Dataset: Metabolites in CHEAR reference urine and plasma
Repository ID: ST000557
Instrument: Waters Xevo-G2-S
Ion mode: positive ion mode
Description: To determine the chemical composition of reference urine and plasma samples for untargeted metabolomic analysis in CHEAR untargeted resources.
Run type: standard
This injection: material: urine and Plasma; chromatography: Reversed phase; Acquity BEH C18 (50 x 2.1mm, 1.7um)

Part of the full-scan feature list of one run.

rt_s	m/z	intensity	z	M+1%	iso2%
435	411.814	8.0e2	-	-	-
436	113.016	3.9e3	-	-	-
436	291.896	2.3e3	-	-	-
436	143.955	1.6e3	-	-	-
436	251.938	1.2e3	-	-	-
436	188.963	9.9e2	-	-	-
437	139.988	7.2e4	1	13	36
437	111.020	6.4e4	-	-	-
437	184.986	3.0e4	1	5	35
437	131.533	7.6e3	-	-	-
437	143.980	4.5e3	-	-	-
437	409.822	2.7e3	-	-	-
437	91.504	2.5e3	-	-	-
437	100.510	2.3e3	-	-	-
437	165.991	2.1e3	-	-	-
437	187.958	1.5e3	-	-	-
437	145.981	1.4e3	-	-	-
437	176.948	9.7e2	-	-	-
437	293.894	9.0e2	-	-	-
437	334.907	8.8e2	-	-	-
437	555.761	7.8e2	-	-	-
438	112.018	2.6e4	-	-	-
438	289.889	1.4e4	-	-	-
438	111.521	6.9e3	-	-	-
438	90.507	5.5e3	-	-	-
438	99.512	5.2e3	-	-	-
438	112.520	4.0e3	-	-	-
438	143.958	2.8e3	-	-	-
438	187.965	2.0e3	-	-	-
438	188.978	1.4e3	-	-	-
438	98.961	1.4e3	-	-	-
438	145.955	1.0e3	-	-	-
438	411.826	1.0e3	-	-	-
438	433.838	8.1e2	-	-	-
438	299.879	7.9e2	-	-	-
438	297.877	7.8e2	-	-	-
439	407.825	3.0e3	-	-	-
439	234.960	2.7e3	-	-	-
439	330.913	1.8e3	-	-	-
439	143.965	1.6e3	-	-	-
439	114.016	1.3e3	-	-	-
439	306.890	8.9e2	-	-	-
439	557.749	8.6e2	-	-	-
440	482.804	1.3e3	-	-	-
440	167.988	8.3e2	-	-	-
441	433.824	2.1e3	1	17	-
441	318.884	1.2e3	-	-	-
441	279.854	1.1e3	-	-	-
442	287.889	8.4e4	1	10	-
442	141.958	7.2e4	-	-	-
442	285.893	9.7e3	-	-	-
442	328.915	3.4e3	1	14	-
442	135.992	3.1e3	1	15	-
442	364.795	2.5e3	-	-	-
442	359.815	2.0e3	-	-	-
442	435.811	9.2e2	-	-	-
443	182.985	1.6e5	1	8	-
443	89.507	2.4e4	-	-	-
443	98.512	9.2e3	-	-	-
443	288.889	8.8e3	-	-	-
443	180.990	8.6e3	1	10	-
443	109.022	6.0e3	-	-	-
443	185.963	4.9e3	2	14	-
443	139.962	3.9e3	-	-	-
443	246.860	3.1e3	-	-	-
443	90.007	2.7e3	-	-	-
443	375.898	1.2e3	-	-	-
443	392.790	8.9e2	-	-	-
444	113.964	6.6e3	-	-	-
444	96.961	1.7e3	-	-	-
444	88.509	1.6e3	-	-	-
444	505.745	1.5e3	-	-	-
444	160.965	1.4e3	-	-	-
444	179.013	1.3e3	-	-	-
444	482.812	8.6e2	-	-	-
445	110.020	9.4e4	-	-	-
445	137.987	5.7e4	1	15	-
445	405.825	3.9e3	-	-	-
445	271.915	2.3e3	-	-	-
445	286.894	1.4e3	-	-	-
445	165.447	1.3e3	-	-	-
445	417.846	1.0e3	-	-	-
445	403.829	9.8e2	-	-	-
445	332.874	9.2e2	-	-	-
445	100.508	9.1e2	-	-	-
446	110.521	1.2e4	-	-	-
446	142.960	3.9e3	-	-	-
446	439.779	2.2e3	-	-	-
446	99.012	1.8e3	-	-	-
446	247.940	1.6e3	-	-	-
446	433.806	1.3e3	-	-	-
446	259.892	1.3e3	-	-	-
446	406.820	9.0e2	-	-	-
448	154.990	8.4e3	1	10	-
448	623.691	1.1e3	-	-	-
448	339.848	8.7e2	-	-	-
448	557.724	8.6e2	-	-	-
448	249.949	8.4e2	-	-	-
448	651.667	7.9e2	-	-	-
448	131.929	7.8e2	-	-	-
